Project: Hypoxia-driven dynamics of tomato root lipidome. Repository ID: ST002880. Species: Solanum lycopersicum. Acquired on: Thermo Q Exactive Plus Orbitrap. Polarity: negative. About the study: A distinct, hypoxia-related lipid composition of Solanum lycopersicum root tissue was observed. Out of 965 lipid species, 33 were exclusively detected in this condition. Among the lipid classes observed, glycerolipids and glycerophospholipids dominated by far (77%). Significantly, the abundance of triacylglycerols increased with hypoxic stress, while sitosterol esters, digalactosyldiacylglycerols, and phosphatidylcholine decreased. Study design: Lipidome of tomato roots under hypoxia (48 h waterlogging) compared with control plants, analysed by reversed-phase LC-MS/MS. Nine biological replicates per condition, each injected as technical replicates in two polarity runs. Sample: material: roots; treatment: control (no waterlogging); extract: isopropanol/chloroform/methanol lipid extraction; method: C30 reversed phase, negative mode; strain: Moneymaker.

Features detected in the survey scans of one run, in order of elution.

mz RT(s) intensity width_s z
112.9449 1673 2.3e5 8 -
957.7770 1675 3.0e5 6 1
193.8788 1675 8.8e4 136 -
113.0240 1678 1.8e5 11 -
319.8729 1680 1.9e5 104 -
225.0613 1680 6.1e4 726 -
112.9805 1683 2.6e5 59 -
321.8699 1683 6.1e4 94 -
280.8985 1686 2.0e5 110 -
112.9977 1686 7.4e4 47 -
112.9721 1686 6.0e4 18 -
983.7929 1688 1.5e5 15 1
112.9804 1693 2.4e5 34 -
112.9459 1693 2.3e5 11 -
113.0229 1698 3.0e5 8 -
198.8804 1698 5.8e4 161 -
396.8911 1698 5.5e4 76 -
112.9447 1703 2.1e5 16 -
997.8081 1703 1.1e5 7 1
985.8080 1707 1.3e5 10 -
192.8779 1707 5.2e4 227 -
112.9975 1709 8.3e4 18 -
112.9804 1714 2.4e5 36 -
195.0244 1717 5.0e5 107 -
187.8881 1717 1.7e5 115 -
196.8783 1717 1.4e5 159 -
320.0600 1717 1.0e5 96 -
649.6508 1717 8.4e4 21 1
248.9469 1717 8.2e4 102 -
168.8353 1719 1.7e5 80 -
286.0271 1719 8.2e4 73 -
525.4711 1719 6.2e4 23 -
174.8281 1719 4.9e4 31 -
112.9457 1720 2.1e5 23 -
293.0493 1720 9.9e4 89 -
256.8750 1720 8.7e4 104 -
248.8342 1720 6.0e4 21 -
234.9236 1720 5.9e4 88 -
329.0330 1720 5.1e4 398 -
112.9804 1722 2.5e5 32 -
